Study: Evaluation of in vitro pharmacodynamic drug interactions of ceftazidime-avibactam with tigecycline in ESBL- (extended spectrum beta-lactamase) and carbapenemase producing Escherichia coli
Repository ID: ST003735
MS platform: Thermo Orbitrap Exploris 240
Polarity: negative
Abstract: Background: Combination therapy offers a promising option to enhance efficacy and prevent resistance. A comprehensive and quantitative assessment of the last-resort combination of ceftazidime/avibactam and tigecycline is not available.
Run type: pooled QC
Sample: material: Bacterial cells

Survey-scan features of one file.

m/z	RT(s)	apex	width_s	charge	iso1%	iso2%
121.944	591	7.9e4	34	-	-	-
61.018	591	2.0e6	4	-	-	-
83.025	591	4.8e5	5	-	-	-
227.065	592	2.9e5	8	1	8	-
61.018	592	2.0e6	3	-	-	-
61.018	592	2.0e6	3	-	-	-
145.062	592	9.9e5	8	1	5	1
230.040	592	5.2e5	8	1	6	-
179.056	593	2.4e5	15	-	-	-
140.995	593	8.6e4	4	-	-	-
142.020	594	6.4e5	21	-	-	-
155.002	594	2.7e5	58	-	-	-
156.991	595	7.7e5	9	-	-	-
141.040	596	8.2e4	4	-	-	-
136.863	598	7.7e4	96	-	-	-
156.991	598	7.5e5	8	-	-	-
203.023	598	1.1e5	14	-	-	-
125.043	599	3.9e5	7	-	-	-
132.868	599	3.1e5	46	-	-	-
284.137	600	1.5e5	7	1	15	-
130.992	600	1.4e5	7	-	-	-
61.018	601	2.0e6	4	-	-	-
155.002	602	2.8e5	13	-	-	-
141.020	603	1.9e5	18	-	-	-
141.022	603	8.1e4	8	-	-	-
141.014	603	9.3e4	11	-	-	-
242.086	605	1.3e5	52	-	-	-
108.043	606	1.6e6	2	-	-	-
73.030	606	3.8e5	18	-	-	-
784.150	606	7.8e4	6	1	40	-
61.018	607	2.1e6	4	-	-	-
250.982	607	1.2e5	51	-	-	-
166.001	608	1.9e5	9	-	-	-
251.077	608	1.8e5	5	1	11	-
107.039	608	1.0e5	7	-	-	-
278.001	608	8.6e4	48	-	-	-
190.046	609	7.5e5	9	1	2	1
77.029	609	5.6e5	5	-	-	-
272.049	609	1.0e5	9	-	-	-
354.052	609	7.5e4	10	-	-	-
239.074	609	9.4e5	6	-	-	-
245.060	609	5.5e5	21	-	-	-
291.114	609	2.1e5	8	-	-	-
154.062	609	1.4e5	15	1	12	-
282.008	609	1.1e5	6	-	-	-
159.079	609	7.6e4	16	-	-	-
127.001	610	6.0e5	5	-	-	-
235.974	610	1.3e5	133	-	-	-
125.901	611	7.4e4	188	-	-	-
156.991	613	6.7e5	11	-	-	-
77.029	613	3.6e5	3	-	-	-
83.025	613	2.9e5	8	-	-	-
141.013	614	9.4e4	3	-	-	-
259.130	614	1.2e5	6	1	10	-
61.018	616	2.0e6	2	-	-	-
127.001	616	5.6e5	9	-	-	-
73.030	616	4.0e5	12	-	-	-
61.018	617	2.0e6	7	-	-	-
155.002	617	3.4e5	3	-	-	-
377.092	617	1.2e5	61	-	-	-
321.050	618	1.8e5	8	-	-	-
61.989	618	1.0e5	3	-	-	-
61.989	619	9.1e4	2	-	-	-
61.018	620	2.0e6	5	-	-	-
155.002	620	3.2e5	2	-	-	-
156.991	623	7.3e5	14	-	-	-
73.030	623	3.8e5	6	-	-	-
237.062	624	9.9e4	23	-	-	-
61.018	626	2.0e6	2	-	-	-
83.025	626	2.9e5	7	-	-	-
131.035	628	2.4e5	5	1	5	-
65.015	628	1.6e5	17	-	-	-
259.130	629	1.2e5	6	1	17	-
256.131	630	4.7e5	7	1	13	-
127.001	631	4.5e5	9	-	-	-
61.018	632	2.0e6	3	-	-	-
156.991	632	6.5e5	6	-	-	-
61.018	634	2.1e6	3	-	-	-
61.018	635	2.0e6	3	-	-	-
89.025	635	2.9e5	3	-	-	-
73.030	636	3.8e5	11	-	-	-
155.002	638	3.8e5	18	-	-	-
89.024	638	3.2e5	7	-	-	-
156.991	638	6.3e5	5	-	-	-
245.114	639	1.1e5	6	1	12	-
127.001	639	3.8e5	4	-	-	-
134.895	641	2.8e5	4	-	-	-
92.048	641	1.2e5	71	-	-	-
61.018	642	1.9e6	3	-	-	-
156.991	643	6.0e5	2	-	-	-
127.001	644	3.9e5	4	-	-	-
203.023	644	1.0e5	84	-	-	-
116.929	644	3.3e5	17	-	-	-
83.025	647	3.1e5	21	-	-	-
160.083	648	6.6e5	9	-	-	-
330.061	648	1.1e5	10	1	11	-
61.018	649	2.0e6	9	-	-	-
156.991	649	6.3e5	3	-	-	-
155.002	649	4.0e5	11	-	-	-
127.001	650	3.8e5	6	-	-	-
